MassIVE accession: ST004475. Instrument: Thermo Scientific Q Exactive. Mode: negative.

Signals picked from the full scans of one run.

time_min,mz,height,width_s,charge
13.01,97.000,9.3e4,3,-
13.01,294.993,9.1e4,20,-
13.02,195.906,1.2e5,22,-
13.02,196.895,9.0e4,17,-
13.04,117.929,8.3e4,38,-
13.04,192.911,4.0e4,21,-
13.04,115.921,4.0e4,25,-
13.05,111.009,2.4e5,24,1
13.05,105.955,3.3e4,7,-
13.06,83.049,3.8e4,7,-
13.07,96.939,1.1e5,4,-
13.08,505.988,7.2e4,19,-
13.09,194.946,2.5e5,26,-
13.09,140.964,1.5e5,7,-
13.09,154.940,3.7e4,18,-
13.09,78.936,3.6e4,17,-
13.10,174.947,2.8e5,36,-
13.10,96.939,1.0e5,7,-
13.10,254.913,3.2e4,17,-
13.11,159.965,9.2e4,20,-
13.11,314.906,5.2e4,24,-
13.12,98.974,6.8e4,36,-
13.12,336.888,4.8e4,29,-
13.13,176.936,1.3e5,21,-
13.13,115.004,3.5e4,11,-
13.14,140.963,1.0e5,5,-
13.15,97.000,1.0e5,13,-
13.15,78.981,3.6e4,24,-
13.16,141.071,1.5e5,10,-
13.20,157.123,1.7e5,175,-
13.20,140.964,1.5e5,3,-
13.22,156.999,1.1e5,35,-
13.23,140.963,1.3e5,3,-
13.23,96.939,8.6e4,3,-
13.26,115.004,3.4e4,4,-
13.27,141.071,1.4e5,6,-
13.29,97.000,8.2e4,8,-
13.35,128.045,3.2e4,72,-
13.37,83.001,3.5e4,9,-
13.37,154.941,3.5e4,9,-
13.38,156.999,1.2e5,9,-
13.38,105.955,3.3e4,8,-
13.39,141.070,1.5e5,13,-
13.39,155.064,4.0e4,32,-
13.42,140.964,1.5e5,4,-
13.45,156.999,1.2e5,5,-
13.49,179.038,2.5e5,77,-
13.49,140.963,1.5e5,4,-
13.50,115.004,3.5e4,40,-
13.52,105.955,3.3e4,7,-
13.52,83.050,3.2e4,6,-
13.53,97.001,6.2e4,6,-
13.55,179.038,2.5e5,10,-
13.57,156.999,1.1e5,10,-
13.58,140.963,1.5e5,9,-
13.58,154.940,3.9e4,6,-
13.64,97.000,6.0e4,8,-
13.65,141.071,1.5e5,4,-
13.66,98.974,3.3e4,4,-
13.67,83.049,3.7e4,8,-
13.67,105.955,3.2e4,11,-
13.68,141.071,1.5e5,8,-
13.79,140.963,1.5e5,9,-
13.79,96.939,5.8e4,17,-
13.79,154.940,4.0e4,16,-
13.79,83.001,3.8e4,16,-
13.84,156.999,1.2e5,11,-
13.95,155.063,3.8e4,8,-
13.95,98.974,3.3e4,8,-
13.99,140.963,1.6e5,4,-
13.99,96.939,5.2e4,4,-
13.99,154.940,4.0e4,20,-
13.99,83.001,3.7e4,4,-
14.03,141.071,1.5e5,4,-
14.03,97.001,4.7e4,6,-
14.03,105.955,3.5e4,12,-
14.03,98.974,3.3e4,10,-
14.06,140.963,1.5e5,10,-
14.06,96.939,5.0e4,15,-
14.10,141.070,1.5e5,5,-
14.20,140.964,1.4e5,6,-
14.25,97.001,3.9e4,8,-
14.28,97.000,4.8e4,4,-
14.33,83.001,3.7e4,26,-
14.34,143.108,1.3e5,548,-
14.35,115.077,1.2e5,160,-
14.40,140.963,1.6e5,17,-
14.44,97.001,3.6e4,7,-
14.46,204.971,5.4e4,117,-
14.52,176.984,3.7e4,157,-
14.55,105.955,3.4e4,20,-
14.58,141.071,1.6e5,8,-
14.65,96.939,4.3e4,7,-
14.65,154.940,4.0e4,8,-
14.65,83.001,3.5e4,7,-
14.71,129.092,6.4e4,160,-
14.80,140.963,1.5e5,14,-
14.86,155.064,3.7e4,23,-
14.91,179.038,2.6e5,87,-
14.91,156.999,1.3e5,87,-
14.92,198.954,5.9e4,168,-
14.94,141.071,1.5e5,20,-
14.95,143.991,5.5e4,121,-
15.00,140.963,1.5e5,6,-
15.02,105.955,3.5e4,20,-
15.09,280.957,3.7e4,128,-
15.14,83.049,3.4e4,9,-
15.22,141.071,1.3e5,4,-
15.25,179.038,2.4e5,25,-
15.31,141.071,1.6e5,5,-
15.31,246.981,5.2e4,121,-
15.34,156.999,1.2e5,2,-
15.36,181.009,6.6e4,131,-
15.36,96.939,5.1e4,7,-
15.38,134.866,6.2e4,14,-
15.39,140.963,1.5e5,11,-
15.39,224.804,7.7e4,9,-
15.39,226.802,4.1e4,9,-
15.40,156.999,1.1e5,4,-
15.40,213.015,5.5e4,344,-
15.41,136.863,4.0e4,12,-
15.42,175.061,8.0e4,24,-
15.42,189.077,3.8e4,33,-
15.42,189.041,3.6e4,25,-
15.43,132.868,1.9e5,10,-
15.43,134.865,1.1e5,12,-
15.44,141.070,1.7e5,9,-
15.44,203.023,5.9e4,23,-
15.45,96.939,4.5e4,8,-
15.45,196.994,4.4e4,73,-
15.46,105.955,4.1e4,27,-
15.46,173.957,3.8e4,94,-
15.47,174.992,1.9e5,23,-
15.47,132.982,3.7e4,27,-
15.49,130.051,3.2e5,2,-
15.49,144.067,1.9e5,2,-
15.49,158.082,1.7e5,2,-
15.49,92.034,1.7e5,2,-
15.49,90.028,1.2e5,2,-
15.49,116.973,1.0e5,2,-
15.49,172.098,1.0e5,2,-
15.49,76.012,9.6e4,2,-
15.49,153.017,7.7e4,2,-
15.49,99.009,7.2e4,20,-
15.49,104.021,6.7e4,3,-
15.49,112.999,5.3e4,8,-
15.49,128.072,4.3e4,7,-
15.49,169.051,4.0e4,21,-
15.50,140.964,1.3e5,9,-
15.50,299.006,3.2e4,15,-
15.51,141.071,1.6e5,6,-
15.51,215.838,1.4e5,17,-
15.51,217.836,5.2e4,19,-
15.51,505.988,3.5e4,10,-
15.52,74.024,2.7e5,22,-
15.53,113.061,1.3e5,14,-
15.53,164.072,1.1e5,7,-
15.53,269.212,1.0e5,12,-
15.53,97.066,6.4e4,18,-
15.53,115.004,6.1e4,26,-
15.53,104.035,3.6e4,11,-
15.54,191.056,9.3e4,26,-
15.54,100.004,9.1e4,6,-
15.54,133.051,8.2e4,29,-
15.54,297.243,8.2e4,11,-
15.54,298.932,6.8e4,17,-
15.54,145.098,6.7e4,15,-
15.54,219.087,4.8e4,18,-
15.54,99.020,3.3e4,27,-
15.55,128.035,3.1e5,8,-
15.55,130.051,2.8e5,3,-
15.55,131.071,2.5e5,6,-
15.55,124.052,2.3e5,9,-
15.55,140.963,2.2e5,4,-
15.55,158.939,2.1e5,11,-
15.55,92.975,2.1e5,9,-
15.55,171.066,2.0e5,4,-
15.55,112.041,2.0e5,4,-
15.55,126.056,2.0e5,7,-
15.55,159.066,2.0e5,19,-
15.55,158.082,2.0e5,2,-
15.55,118.051,1.9e5,4,-
15.55,99.926,1.8e5,8,-
15.55,144.067,1.8e5,2,-
15.55,84.028,1.7e5,361,-
15.55,145.087,1.5e5,4,-
15.55,92.034,1.4e5,3,-
15.55,117.929,1.4e5,6,-
15.55,173.082,1.2e5,6,-
15.55,105.017,1.2e5,4,-
15.55,172.098,1.2e5,2,-
15.55,137.036,1.1e5,8,-
15.55,122.025,1.0e5,5,-
15.55,159.103,9.2e4,7,-
15.55,213.150,9.1e4,5,-
15.55,166.087,8.8e4,3,-
15.55,83.001,8.0e4,3,-
15.55,94.972,7.8e4,6,-
15.55,72.993,7.4e4,6,-
15.55,156.997,7.3e4,6,-
15.55,224.166,7.3e4,4,-
15.55,136.892,7.2e4,5,-
15.55,173.118,7.2e4,6,-
15.55,142.051,6.5e4,12,-
15.55,110.025,6.5e4,12,-
15.55,114.934,6.2e4,6,-
15.55,138.980,6.1e4,4,-
15.55,271.228,6.0e4,9,-
15.55,215.051,5.4e4,8,-
15.55,110.036,5.4e4,24,-
15.55,125.055,4.6e4,6,-
15.55,196.073,4.5e4,12,-
15.55,232.994,4.5e4,7,-
15.55,257.140,4.3e4,7,-
15.55,83.050,4.3e4,7,-
15.55,201.113,4.3e4,33,-
15.55,305.161,4.2e4,6,-
15.55,187.134,4.2e4,12,-
15.55,92.025,4.2e4,13,-
15.55,128.045,4.0e4,53,-
15.55,112.015,3.9e4,3,-
15.55,154.087,3.8e4,5,-
15.55,255.197,3.7e4,6,-
15.55,152.072,3.7e4,5,-
15.55,221.155,3.7e4,10,-
15.55,140.072,3.6e4,13,-
15.55,95.050,3.6e4,10,-
15.55,105.019,3.6e4,9,-
15.55,241.108,3.4e4,13,-
15.55,159.939,3.4e4,8,-
15.55,239.129,3.2e4,17,-
15.55,166.062,3.2e4,24,-
15.55,139.015,3.2e4,12,-
15.55,138.056,3.1e4,8,-
15.56,96.939,2.5e5,5,-
15.56,134.895,2.5e5,5,-
15.56,96.976,1.6e5,12,-
15.56,272.883,1.3e5,5,-
15.56,98.972,9.8e4,5,-
15.56,78.936,8.3e4,7,-
15.56,205.035,5.2e4,22,-
15.56,175.025,3.9e4,22,-
15.57,216.928,3.2e5,10,-
15.57,159.965,1.8e5,33,-
15.57,184.098,1.7e5,10,-
15.57,143.916,1.1e5,7,-
15.57,163.025,1.0e5,10,-
15.57,336.887,7.2e4,14,-
15.57,254.959,5.9e4,6,-
15.57,173.009,5.4e4,44,-
15.57,171.911,3.3e4,4,-
15.58,109.041,2.7e5,18,1
15.58,123.057,2.0e5,16,-
15.58,94.030,1.9e5,7,-
15.58,82.041,1.7e5,15,-
15.58,165.078,1.6e5,7,-
15.58,102.056,1.5e5,24,-
15.58,314.906,1.4e5,7,-
15.58,99.047,1.2e5,7,-
15.58,274.872,1.1e5,5,-
15.58,108.046,1.1e5,10,-
15.58,118.041,9.8e4,15,-
15.58,198.918,9.1e4,9,-
15.58,197.895,9.1e4,4,-
15.58,88.040,8.7e4,22,-
15.58,150.056,8.4e4,17,-
15.58,151.051,8.1e4,12,-
15.58,87.020,7.3e4,17,-
15.58,144.045,7.2e4,12,-
15.58,138.067,7.2e4,8,-
15.58,299.202,7.0e4,16,-
15.58,137.072,6.5e4,10,-
15.58,125.036,6.4e4,15,-
15.58,132.057,6.3e4,6,-
15.58,179.056,5.8e4,19,-
15.58,434.864,5.3e4,6,-
15.58,178.884,4.9e4,4,-
15.58,127.051,4.8e4,15,-
15.58,140.977,4.7e4,15,-
15.58,152.083,4.1e4,8,-
15.58,151.088,3.9e4,8,-
15.58,112.051,3.9e4,8,-
15.58,137.083,3.9e4,10,-
15.58,157.108,3.8e4,6,-
15.58,115.051,3.7e4,12,-
15.58,153.067,3.7e4,12,-
15.58,532.841,3.7e4,4,-
15.58,273.883,3.2e4,5,-
15.59,292.924,1.3e5,5,-
15.59,412.882,7.9e4,5,-
15.59,165.067,4.5e4,10,-
15.59,158.925,4.1e4,8,-
15.60,236.903,8.3e4,7,-
15.60,116.983,7.9e4,15,-
15.60,242.080,5.8e4,6,-
15.60,334.880,4.1e4,5,-
15.60,168.043,3.8e4,7,-
15.61,254.913,3.7e5,8,-
15.61,314.880,8.4e4,6,-
15.62,80.963,4.5e4,12,-
15.63,124.040,9.9e4,12,-
15.63,78.981,8.3e4,8,-
15.63,136.040,8.2e4,19,-
15.63,122.061,6.3e4,10,-
15.63,352.213,4.4e4,6,-
15.63,139.051,4.0e4,12,-
15.64,97.000,2.6e5,9,-
15.67,96.939,1.7e5,3,-
15.71,154.940,6.5e4,7,-
15.72,141.071,8.1e4,4,-
15.72,155.064,4.8e4,4,-
15.73,175.946,6.0e4,78,-
15.73,280.910,4.1e4,40,-
15.76,97.000,1.4e5,6,-
15.76,154.941,4.7e4,3,-
15.77,77.015,4.0e4,6,-
15.82,95.011,4.0e4,5,-
15.83,198.983,4.2e4,44,-
15.84,155.063,7.6e4,4,-
15.85,278.921,5.2e4,135,-
15.86,94.951,4.8e4,3,-
15.90,78.981,3.5e4,6,-
15.91,269.212,2.3e5,2,-
15.91,271.228,1.7e5,4,-
15.91,297.244,1.1e5,2,-
15.91,137.061,1.1e5,2,-
15.91,141.071,1.0e5,8,-
15.91,213.150,9.7e4,6,-
15.91,199.134,7.3e4,6,-
15.91,155.064,7.3e4,8,-
15.91,227.165,4.7e4,4,-
15.91,391.021,4.5e4,5,-
15.91,255.197,4.5e4,9,-
15.91,121.072,4.1e4,6,-
15.92,95.010,4.9e4,4,-
15.94,179.038,3.7e5,33,-
15.94,130.061,3.2e5,3,-
15.94,98.025,3.2e5,3,-
15.94,117.056,2.8e5,3,-
15.94,116.036,1.7e5,3,-
15.94,105.017,1.3e5,3,-
15.94,92.035,1.3e5,3,-
15.94,124.040,1.3e5,3,-
15.94,99.045,1.3e5,4,-
15.94,165.078,1.0e5,3,-
15.94,145.087,1.0e5,6,-
15.94,130.051,1.0e5,3,-
15.94,118.051,9.8e4,4,-
15.94,151.061,9.6e4,3,-
15.94,90.028,9.5e4,3,-
15.94,224.166,8.6e4,3,-
15.94,144.067,7.5e4,3,-
15.94,346.260,7.4e4,4,-
15.94,123.035,6.7e4,2,-
15.94,139.020,6.5e4,5,-
15.94,196.073,6.4e4,3,-
15.94,138.067,6.2e4,3,-
15.94,158.082,6.0e4,4,-
15.94,173.118,5.9e4,6,-
15.94,390.294,5.8e4,30,-
15.94,104.021,5.6e4,3,-
15.94,94.972,5.4e4,3,-
15.94,153.017,5.3e4,4,-
15.94,221.155,4.7e4,6,-
15.94,235.182,4.3e4,3,-
15.94,193.108,4.1e4,25,-
15.94,187.134,4.0e4,9,-
15.94,155.083,4.0e4,3,-
15.94,191.113,3.9e4,3,-
15.94,172.098,3.8e4,4,-
15.94,127.015,3.7e4,2,-
15.94,125.055,3.6e4,5,-
15.94,254.115,3.3e4,6,-
15.94,239.129,3.3e4,8,-
15.94,141.030,3.1e4,5,-
15.95,140.964,1.1e5,22,-
15.95,200.943,9.6e4,136,-
15.97,78.936,3.3e4,33,-
15.97,190.935,3.3e4,33,-
15.98,294.993,3.7e5,86,-
15.98,154.940,7.6e4,6,-
15.98,94.951,5.2e4,7,-
15.99,293.997,9.0e4,86,-
16.00,173.957,6.3e4,18,-
16.01,269.212,9.7e4,2,-
16.01,271.228,5.4e4,2,-
16.02,95.011,4.6e4,6,-
16.06,176.944,3.9e4,126,-
16.07,155.063,7.1e4,7,-
16.08,157.006,9.6e4,28,-
16.15,94.951,5.5e4,7,-
16.18,141.070,1.0e5,10,-
16.21,95.010,5.7e4,17,-
16.22,97.000,9.3e4,14,-
16.22,155.064,8.2e4,12,-
16.28,140.964,1.0e5,6,-
16.28,96.939,9.0e4,6,-
16.29,111.020,3.3e5,4,-
16.29,124.052,2.3e5,2,-
16.29,164.072,1.2e5,2,-
